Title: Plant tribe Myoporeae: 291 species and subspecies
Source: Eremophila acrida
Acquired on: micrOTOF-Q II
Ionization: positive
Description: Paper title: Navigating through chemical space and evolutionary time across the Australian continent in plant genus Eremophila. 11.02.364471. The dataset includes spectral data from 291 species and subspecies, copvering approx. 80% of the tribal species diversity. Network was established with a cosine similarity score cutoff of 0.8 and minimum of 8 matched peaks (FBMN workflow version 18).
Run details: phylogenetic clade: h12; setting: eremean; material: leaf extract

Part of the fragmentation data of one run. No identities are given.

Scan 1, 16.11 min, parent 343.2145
69.0697:7 81.0725:13 109.1026:13 121.0650:9 159.0804:10 161.0960:50 162.0986:10 171.0826:16 172.0854:7 173.0954:26 175.1113:84 176.1133:8 185.0947:24 186.0983:8 187.1114:10 198.0998:6 199.1123:21 201.1281:20 202.1349:5 213.1266:34 214.1371:7 215.1427:20 227.1420:100 228.1496:20 241.1628:18 242.1638:5 283.2047:50 284.2083:12

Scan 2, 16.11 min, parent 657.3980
123.1198:7 159.0794:23 173.0945:8 191.0739:16 199.1046:10 201.1259:9 205.0867:20 213.1272:19 215.1445:8 227.1414:36 228.1529:10 241.1602:8 281.2024:7 283.2051:100 284.2093:32 337.2476:7 455.2534:16 456.2592:7 473.2663:37 474.2766:14 487.2811:8 515.2722:7 541.3320:10 580.3912:10 597.3906:43 598.4005:23 601.3489:13 615.4113:7

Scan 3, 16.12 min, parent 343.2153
69.0689:7 81.0703:14 109.1004:13 121.0626:8 145.0653:5 145.1026:5 159.0812:13 161.0979:46 162.0934:4 171.0807:16 173.0940:31 174.0981:5 175.1129:78 176.1174:11 185.0962:26 187.1166:10 199.1104:17 201.1267:19 212.1219:5 213.1265:23 214.1315:5 215.1456:17 216.1501:6 227.1427:100 228.1478:15 241.1559:12 283.2059:35 284.2083:10

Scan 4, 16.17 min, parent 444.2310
145.1015:5 161.1287:5 255.2054:4 283.1943:6 323.1962:70 324.2045:32 383.2186:100 384.2296:21 385.2233:5

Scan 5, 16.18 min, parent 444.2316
81.0700:8 93.0698:6 121.0985:5 187.1392:5 255.2238:7 323.1983:100 324.2069:28 383.2252:95 384.2208:31 385.2266:5

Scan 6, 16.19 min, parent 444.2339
83.0121:5 95.1026:5 323.1972:98 324.2028:29 383.2192:100 383.3486:5 384.2181:24 384.2790:8 444.2328:5

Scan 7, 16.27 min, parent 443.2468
137.0813:6 148.1286:5 323.1964:100 324.2021:22 325.1991:6 381.1981:10 382.2024:9 383.2207:89 384.2200:22 385.2350:9

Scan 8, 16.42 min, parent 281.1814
95.0851:54 175.1896:84 183.0810:53 197.0999:52 207.1387:64 211.1144:68 225.1210:100 225.1582:68

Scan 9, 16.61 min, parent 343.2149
81.0692:30 93.0694:23 95.0884:11 105.0702:34 107.0847:29 119.0859:40 121.0659:20 121.1008:28 123.0827:17 135.0805:55 135.1168:25 145.1023:25 147.0808:10 147.1162:10 157.1023:13 159.1167:68 160.1205:13 161.0959:56 161.1318:54 185.1308:13 187.1439:10 189.1272:12 199.1481:10 225.1618:16 255.2099:19 265.2003:12 283.2050:100 284.2061:28

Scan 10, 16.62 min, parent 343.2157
81.0692:22 93.0709:12 95.0845:12 105.0695:32 107.0847:26 119.0858:28 121.0653:12 121.1013:19 123.0813:11 131.0843:14 133.1038:10 135.0803:45 135.1175:27 145.1020:23 147.0834:8 157.1028:10 159.1175:58 160.1206:9 161.0956:42 161.1322:42 189.1267:9 199.1484:8 209.1322:10 225.1637:15 255.2109:18 265.1949:15 283.2049:100 284.2098:24

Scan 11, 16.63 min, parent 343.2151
81.0690:14 93.0705:19 95.0498:9 95.0857:10 105.0696:40 107.0854:16 119.0855:32 121.0666:22 121.1009:13 123.0801:14 133.0997:11 135.0813:44 135.1151:13 145.1044:15 147.1149:9 149.0985:9 157.1009:12 159.1174:43 160.1192:10 161.0962:43 161.1316:47 185.1292:9 199.1470:11 255.2116:16 265.1973:11 283.2046:100 284.2099:15 301.2155:9

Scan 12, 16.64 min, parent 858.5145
81.0712:2 119.0864:4 121.1017:2 123.0830:2 135.1151:3 149.1325:4 161.1443:3 207.1443:3 219.1311:3 245.1562:3 255.2117:26 256.2146:6 257.2215:3 273.2166:4 274.2111:2 283.2073:24 284.2077:9 301.2164:100 302.2221:25 343.2222:10 344.2288:3 361.2417:52 362.2484:13 363.2396:3 421.2609:5 422.2574:3 438.2843:44 439.2868:15

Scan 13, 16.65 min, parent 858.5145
119.0855:2 121.1011:3 133.1193:2 135.1126:2 139.0739:3 149.1434:2 159.1166:3 215.1779:2 233.1477:2 245.1522:4 246.1718:3 255.2109:20 256.2174:10 265.1939:3 273.2267:5 283.2049:19 284.2054:4 301.2143:100 302.2181:25 303.2203:3 343.2266:8 361.2397:48 362.2452:13 362.3943:4 421.2526:5 421.3275:2 438.2836:38 439.2904:13

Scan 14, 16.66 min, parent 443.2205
81.0716:4 105.0736:5 216.1641:4 323.2002:24 324.1986:5 383.2184:100 384.2224:27 385.2273:5

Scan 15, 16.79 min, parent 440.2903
81.0693:34 93.0686:33 95.0871:33 105.0705:30 107.0848:36 109.1004:17 119.0844:49 121.1002:58 123.1167:25 135.1167:72 145.1013:43 149.1292:20 159.1160:100 160.1230:21 161.1330:33 163.1446:25 201.1656:21 215.1432:16 229.1945:20 255.2081:18 257.2255:52 283.2077:16 285.2187:46 286.2219:18 303.2282:35 317.2453:70 318.2467:23 345.2490:20

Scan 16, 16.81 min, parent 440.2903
81.0702:54 93.0679:17 95.0867:21 105.0702:25 107.0876:31 109.1015:19 119.0857:39 121.1002:58 133.1042:25 135.1174:62 145.1012:18 149.1287:22 159.1168:100 160.1173:25 161.1312:31 173.1326:17 175.1495:17 187.1519:21 199.1490:17 201.1651:26 215.1438:21 229.1921:33 255.2109:21 256.2175:16 257.2423:20 285.2253:37 317.2488:49 318.2646:18

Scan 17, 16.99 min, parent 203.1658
67.0550:7 69.0688:16 77.0387:6 79.0529:33 81.0691:74 83.0858:4 91.0536:17 92.0649:3 93.0697:78 94.0745:5 95.0842:19 97.1020:3 103.0613:3 105.0716:13 107.0850:38 109.1017:16 119.0891:8 120.0947:3 121.1010:100 123.1144:7 124.1147:4 135.1152:7 137.1323:3 147.1183:5 149.1335:11 161.1256:3 175.1743:3

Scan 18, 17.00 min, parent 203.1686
67.0582:8 69.0701:8 77.0370:10 79.0541:18 81.0711:33 91.0563:10 93.0691:75 95.0846:22 105.0701:20 107.0865:22 109.1073:6 117.0745:4 119.0868:8 120.1109:3 121.1021:100 123.1142:12 133.0696:4 133.1003:3 135.1127:10 147.1136:7 149.1327:9 161.1429:8

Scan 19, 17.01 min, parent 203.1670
67.0540:9 69.0712:9 77.0381:9 79.0549:21 81.0699:46 83.0844:4 91.0540:19 93.0701:53 95.0854:21 105.0684:32 107.0859:31 109.1026:9 119.0873:13 121.1004:100 122.1100:7 123.1207:7 133.1010:9 147.1110:7 149.1324:7 161.1281:4

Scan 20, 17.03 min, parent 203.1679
55.0675:5 67.0543:8 69.0713:23 77.0362:13 79.0550:25 81.0697:70 91.0557:15 93.0715:77 95.0846:17 103.0506:5 105.0698:36 107.0866:33 108.1132:5 109.1003:25 119.0848:28 121.1003:100 123.1201:7 131.0881:5 133.0765:8 135.1155:6 147.1163:17 149.1335:8 161.1395:15

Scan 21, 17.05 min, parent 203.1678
65.0483:4 67.0563:16 69.0703:9 77.0404:10 79.0540:31 81.0700:61 91.0540:28 93.0692:89 95.0475:5 95.0863:35 103.0522:5 105.0707:33 106.0775:4 107.0840:18 109.0982:19 119.0870:23 121.1012:100 123.1180:10 131.0887:7 135.1150:11 147.1197:25 149.1343:14 160.1227:5

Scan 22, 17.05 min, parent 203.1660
67.0565:10 69.0681:10 77.0382:7 79.0536:31 81.0703:47 91.0550:25 93.0709:88 95.0857:33 103.0654:4 105.0721:16 106.0425:4 106.0799:7 107.0853:33 109.1005:26 119.0858:15 121.1013:100 122.1298:4 123.1160:8 133.0988:9 135.1175:4 137.1324:3 147.1223:10 149.1274:15 161.1290:7

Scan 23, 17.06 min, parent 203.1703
67.0528:12 69.0699:10 77.0399:14 79.0537:17 81.0708:51 91.0542:18 93.0699:69 94.0689:3 95.0854:35 97.1025:3 105.0692:20 106.0699:4 107.0858:22 108.0890:3 109.1021:7 119.0856:4 121.1017:100 123.1197:7 133.0984:5 135.1175:8 136.1175:4 147.1152:8 149.1330:10 159.1159:4 161.1282:3 162.1384:4

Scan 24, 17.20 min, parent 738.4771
109.1011:6 119.0825:2 145.1040:4 149.1290:2 161.1311:3 187.1511:2 199.1443:3 207.1310:5 215.2241:2 219.1308:4 233.1760:2 245.1525:5 255.2150:12 256.2096:6 266.1866:3 273.2186:2 274.2047:3 283.1972:4 301.2167:100 302.2218:18 303.2224:4 361.2490:5 362.2464:4 378.2862:4 412.3679:2 522.3455:3 606.4449:2 713.5115:3

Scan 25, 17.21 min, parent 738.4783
96.0858:4 109.0996:2 119.0965:2 124.1207:2 135.1239:3 147.1165:3 159.1212:2 161.1311:4 165.0915:2 177.0893:2 189.1235:2 193.1450:2 207.1379:6 219.1331:4 255.2116:16 256.2095:4 283.2029:6 301.2164:100 302.2182:21 303.2564:3 361.2361:6 362.2594:3 378.2614:3

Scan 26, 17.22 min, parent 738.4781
83.0835:5 105.0663:2 109.1030:2 111.1138:2 133.1038:2 137.1219:4 145.0972:2 161.1323:5 165.0917:4 173.1337:2 175.1795:3 179.1093:3 205.1186:3 207.1344:2 219.1296:2 231.1363:5 233.1380:2 245.1487:3 255.2112:16 256.2115:6 265.1886:3 273.2181:6 283.2092:4 284.2389:2 301.2162:100 302.2220:19 361.2420:2 362.2347:3

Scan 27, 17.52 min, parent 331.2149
79.0543:11 81.0702:17 91.0538:13 93.0698:55 95.0486:14 95.0855:52 97.0623:12 105.0686:29 107.0850:25 109.1018:20 111.0798:12 119.0857:29 121.0657:17 121.1003:59 123.1187:12 133.1013:47 137.1032:14 147.1127:16 151.1074:12 159.1169:10 161.0945:17 161.1319:100 162.1404:22 163.1128:21 175.1099:16 175.1397:12 189.1284:42 271.2021:15

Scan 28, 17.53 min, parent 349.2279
81.0694:20 93.0709:49 95.0487:12 95.0847:46 105.0712:19 107.0851:42 109.1014:70 119.0857:17 121.0652:34 121.0991:42 123.1166:13 133.0999:36 135.1170:24 137.0961:14 145.1015:12 147.1153:19 149.0972:13 159.1184:16 161.1319:100 163.1119:24 171.1152:11 175.0788:16 175.1095:22 175.1471:14 189.1271:36 189.1591:16 281.1822:14 299.2032:17

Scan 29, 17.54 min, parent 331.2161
81.0694:15 93.0707:60 95.0492:12 95.0862:39 97.0668:8 105.0709:25 107.0851:31 109.0993:34 111.0807:16 119.0837:42 121.0661:14 121.1002:48 123.0813:8 133.0995:38 135.0815:14 135.1154:13 137.0947:12 145.1016:9 147.1165:20 151.1108:27 159.1164:9 161.0968:17 161.1334:100 162.1390:12 163.1139:14 171.1164:16 175.1117:18 189.1289:40

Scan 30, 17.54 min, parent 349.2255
81.0716:18 93.0696:57 95.0860:58 105.0704:28 107.0859:39 109.1020:87 111.0836:19 119.0850:46 121.0635:39 121.1019:54 123.1173:15 133.1022:33 135.0834:28 135.1170:24 147.1158:28 149.0961:20 151.1145:25 159.1169:19 161.1331:100 163.1100:19 171.1149:15 175.0752:22 175.1077:16 175.1498:21 189.1271:53 189.1568:19 271.2059:17 281.1914:14

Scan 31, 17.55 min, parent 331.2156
81.0688:20 93.0692:48 95.0857:36 105.0701:19 107.0851:33 109.0645:12 109.1018:22 111.0813:19 119.0854:30 121.0651:22 121.1017:55 123.1186:11 131.0831:10 133.1016:41 135.0780:17 137.0979:12 145.1003:19 147.1158:21 151.1111:13 161.0980:19 161.1331:100 162.1364:12 163.1125:21 171.1167:13 175.1130:14 189.1295:33 253.2003:10 281.1912:9

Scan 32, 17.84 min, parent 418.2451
161.1384:8 187.1416:6 213.1538:6 239.1463:8 243.1862:8 281.1912:100 282.1960:38 283.1998:5 284.1877:5 299.1967:8 300.2535:7 341.2050:15 342.2225:8

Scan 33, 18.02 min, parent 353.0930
109.1037:8 123.1226:5 135.0451:100 136.0501:10 147.0759:6 149.0203:19 161.1295:6 323.0911:13 353.0950:6

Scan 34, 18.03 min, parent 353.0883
135.0446:100 136.0472:11 149.0246:22 150.0305:4 163.1139:4 201.0582:4 203.0660:6 323.0885:7

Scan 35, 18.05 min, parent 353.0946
79.0521:5 105.0727:4 135.0437:100 136.0467:7 149.0224:19 171.1796:3 173.0628:4 203.0698:4 263.0636:3 323.0884:12

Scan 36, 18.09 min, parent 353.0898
105.0603:3 118.0777:4 119.0828:4 135.0443:100 136.0476:12 149.0250:11 150.0244:3 173.0595:7 175.0305:3 201.0592:3 203.0786:6 305.0811:4 323.0885:8 324.2439:3 353.0877:4

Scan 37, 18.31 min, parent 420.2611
69.0695:8 109.1069:6 145.0961:6 159.1172:6 161.0988:25 162.0962:5 171.0822:17 173.0960:12 173.1470:7 175.1107:43 176.1206:7 185.0987:15 187.1130:6 187.1918:6 199.1098:7 201.1318:18 213.1237:21 214.1318:11 215.1461:13 219.1015:8 227.1426:100 228.1424:22 241.1637:11 255.1728:6 283.2050:95 283.2574:17 284.2132:29 389.0835:7

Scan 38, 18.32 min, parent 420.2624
69.0730:5 81.0691:6 83.0856:6 109.1018:4 147.0773:4 159.0746:10 161.0958:24 162.0986:4 171.0774:8 173.0961:15 175.1126:44 176.1156:4 185.0975:23 187.1102:9 199.1131:9 200.1116:4 201.1281:16 213.1263:24 214.1368:5 215.1495:7 219.1088:7 227.1447:100 228.1474:14 229.1526:4 241.1589:17 243.2043:4 283.2059:87 284.2106:20

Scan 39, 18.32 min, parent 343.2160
67.0520:6 69.0711:8 81.0679:18 145.0828:5 147.0769:8 159.0819:8 160.0843:5 161.0959:62 162.1075:8 171.0840:13 172.0808:8 173.0961:21 175.1109:81 176.1155:9 185.0970:30 186.1024:5 187.1147:11 199.1105:15 201.1284:14 213.1308:22 214.1340:7 215.1382:14 216.1524:6 227.1431:100 228.1465:13 241.1616:13 283.2049:34 284.2091:10

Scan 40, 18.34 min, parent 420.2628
69.0698:5 81.0695:5 83.0850:6 95.0861:4 109.1000:6 123.1138:5 159.0812:7 161.0981:25 171.0831:3 172.0808:5 173.0954:13 175.1113:30 176.1136:5 185.0943:19 187.1169:6 199.1101:13 200.1200:5 201.1283:26 213.1295:23 214.1310:4 215.1475:9 219.0995:11 227.1425:100 228.1466:17 241.1616:12 242.1580:6 283.2071:76 284.2098:22

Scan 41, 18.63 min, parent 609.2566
121.1017:6 374.1972:5 591.2366:6 609.2637:100

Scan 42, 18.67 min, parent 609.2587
67.0547:100

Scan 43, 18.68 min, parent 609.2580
123.0880:72 161.1227:100 250.2255:78 574.3948:72 589.6038:72 592.2659:99

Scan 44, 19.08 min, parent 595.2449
159.1097:100 161.1232:94 233.1629:100

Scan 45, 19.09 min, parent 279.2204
55.0573:5 67.0550:96 68.0567:9 79.0538:15 81.0709:100 82.0714:13 91.0522:9 93.0727:11 95.0862:88 105.0764:6 107.0847:9 109.1012:57 110.1020:14 121.1158:7 123.0766:7 123.1184:40 131.0843:13 135.1183:11 137.1296:12 145.1035:10

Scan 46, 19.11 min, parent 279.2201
65.0375:7 67.0540:71 68.0615:4 69.0684:9 79.0547:12 81.0700:100 82.0722:7 83.0870:5 85.0642:5 91.0529:6 93.0721:9 95.0850:60 96.0910:5 97.0647:4 97.0842:3 109.0673:3 109.1010:49 110.1032:6 119.0929:7 121.0994:13 123.0759:4 123.1177:17 131.0831:4 133.0979:3 135.1169:3 137.1302:12 151.1478:3 173.1401:5

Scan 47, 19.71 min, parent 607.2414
111.1225:26 215.1669:37 229.1675:20 488.2198:22 531.7603:23 532.3912:23 547.2283:100 548.2220:42 548.3314:20 548.4521:26 579.2900:21

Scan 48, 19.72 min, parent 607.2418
125.0930:23 167.1191:17 184.0585:21 289.1913:21 295.1992:26 305.1933:18 547.2370:100 547.4598:19 548.2438:60 579.2793:17

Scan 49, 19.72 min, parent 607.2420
79.0541:3 121.1059:3 241.1401:3 547.2318:12 548.2424:4 561.2832:4 607.2499:100

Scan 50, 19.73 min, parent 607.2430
205.1923:33 491.7511:37 547.2580:100

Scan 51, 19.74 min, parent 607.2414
547.2339:22 547.3205:4 548.2393:10 549.2518:5 607.2504:100
